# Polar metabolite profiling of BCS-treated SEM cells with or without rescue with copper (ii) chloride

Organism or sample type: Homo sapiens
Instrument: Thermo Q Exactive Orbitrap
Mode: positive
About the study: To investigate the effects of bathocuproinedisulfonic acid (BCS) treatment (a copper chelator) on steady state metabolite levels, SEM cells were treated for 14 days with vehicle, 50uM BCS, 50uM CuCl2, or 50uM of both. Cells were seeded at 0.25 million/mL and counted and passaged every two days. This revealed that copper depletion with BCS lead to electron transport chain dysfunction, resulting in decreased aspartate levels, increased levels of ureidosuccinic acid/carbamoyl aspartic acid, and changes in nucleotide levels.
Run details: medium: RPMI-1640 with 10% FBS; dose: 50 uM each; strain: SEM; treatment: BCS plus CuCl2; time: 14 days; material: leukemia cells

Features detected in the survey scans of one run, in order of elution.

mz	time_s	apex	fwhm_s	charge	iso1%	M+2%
107.386	284	6.5e4	13	-	-	-
241.154	286	3.3e5	29	-	-	-
414.050	286	2.8e5	29	-	-	-
413.943	286	1.6e5	25	-	-	-
445.175	286	1.4e5	45	-	-	-
215.139	286	1.2e5	42	-	-	-
159.113	286	8.9e4	28	-	-	-
126.091	286	6.7e4	10	-	-	-
409.946	287	2.1e5	20	-	-	-
193.083	287	1.8e5	12	-	-	-
227.103	287	8.4e4	9	-	-	-
179.107	287	8.0e4	15	-	-	-
130.123	287	7.5e4	10	-	-	-
418.119	290	1.7e5	13	-	-	-
245.095	290	1.6e5	48	-	-	-
165.066	290	8.6e4	10	-	-	-
120.066	292	3.2e5	44	-	-	-
544.034	292	2.8e5	35	-	-	-
126.055	292	1.0e5	13	-	-	-
271.095	292	9.1e4	36	-	-	-
410.993	292	9.1e4	23	-	-	-
413.781	292	8.9e4	17	-	-	-
276.195	292	8.7e4	12	-	-	-
136.062	292	7.1e4	7	-	-	-
187.180	293	7.5e5	16	1	12	-
413.951	293	2.4e5	26	-	-	-
243.097	293	1.2e5	25	-	-	-
81.045	293	9.4e4	38	-	-	-
293.196	293	9.0e4	15	-	-	-
136.076	293	9.0e4	57	-	-	-
778.966	293	8.5e4	9	-	-	-
214.071	293	8.1e4	32	-	-	-
381.169	293	7.9e4	26	-	-	-
188.092	293	7.0e4	20	-	-	-
398.009	295	1.9e5	83	-	-	-
191.128	295	1.3e5	52	-	-	-
144.065	295	1.1e5	79	-	-	-
204.087	295	1.0e5	67	-	-	-
316.176	295	9.8e4	39	-	-	-
202.144	295	7.1e4	20	-	-	-
194.084	295	6.7e4	22	-	-	-
141.091	295	6.7e4	38	-	-	-
414.066	296	1.4e5	9	-	-	-
90.218	296	1.2e5	42	-	-	-
382.981	296	9.8e4	15	-	-	-
226.159	296	9.0e4	22	-	-	-
243.061	296	6.8e4	26	-	-	-
506.255	298	1.4e5	23	-	-	-
123.117	298	9.2e4	16	-	-	-
170.081	298	9.1e4	15	-	-	-
179.128	298	7.9e4	10	-	-	-
208.170	299	6.7e4	12	-	-	-
436.932	300	8.9e4	25	-	-	-
174.113	300	6.8e4	31	-	-	-
212.165	302	1.2e5	16	-	-	-
248.160	302	1.1e5	20	-	-	-
171.076	303	7.8e5	26	1	8	-
231.097	303	2.9e5	22	-	-	-
237.169	303	1.3e5	25	-	-	-
604.056	303	1.2e5	7	-	-	-
414.228	303	9.2e4	9	-	-	-
172.141	303	7.6e4	20	-	-	-
414.058	305	2.1e5	20	-	-	-
286.098	305	9.8e4	15	-	-	-
217.140	305	9.7e4	26	-	-	-
400.241	305	9.0e4	12	-	-	-
403.004	305	8.8e4	39	-	-	-
132.066	305	8.2e4	42	-	-	-
328.010	305	7.7e4	7	-	-	-
184.060	305	6.2e4	10	-	-	-
175.116	306	1.4e5	12	-	-	-
170.007	306	1.4e5	38	-	-	-
151.061	306	7.0e4	16	-	-	-
414.042	308	6.5e5	60	-	-	-
158.090	308	3.4e5	17	-	-	-
409.941	308	2.6e5	10	-	-	-
169.085	308	2.0e5	16	-	-	-
128.107	308	1.6e5	15	-	-	-
178.118	308	1.5e5	20	-	-	-
183.076	308	1.4e5	26	-	-	-
90.218	308	1.4e5	29	-	-	-
199.116	308	1.4e5	17	-	-	-
414.082	308	1.3e5	16	-	-	-
214.099	308	8.5e4	16	-	-	-
172.097	308	8.1e4	29	-	-	-
572.083	309	5.1e5	15	1	19	-
124.085	309	3.0e5	20	-	-	-
83.060	309	2.1e5	16	-	-	-
142.050	309	1.9e5	9	-	-	-
131.049	309	1.5e5	22	-	-	-
103.054	309	1.3e5	23	-	-	-
352.320	309	1.1e5	22	-	-	-
188.111	309	1.1e5	25	-	-	-
151.112	309	1.0e5	15	-	-	-
222.122	309	8.8e4	38	-	-	-
235.154	309	8.3e4	20	-	-	-
152.107	309	8.0e4	17	-	-	-
330.007	309	6.7e4	12	-	-	-
111.081	311	6.3e5	16	-	-	-
418.008	311	5.5e5	67	-	-	-
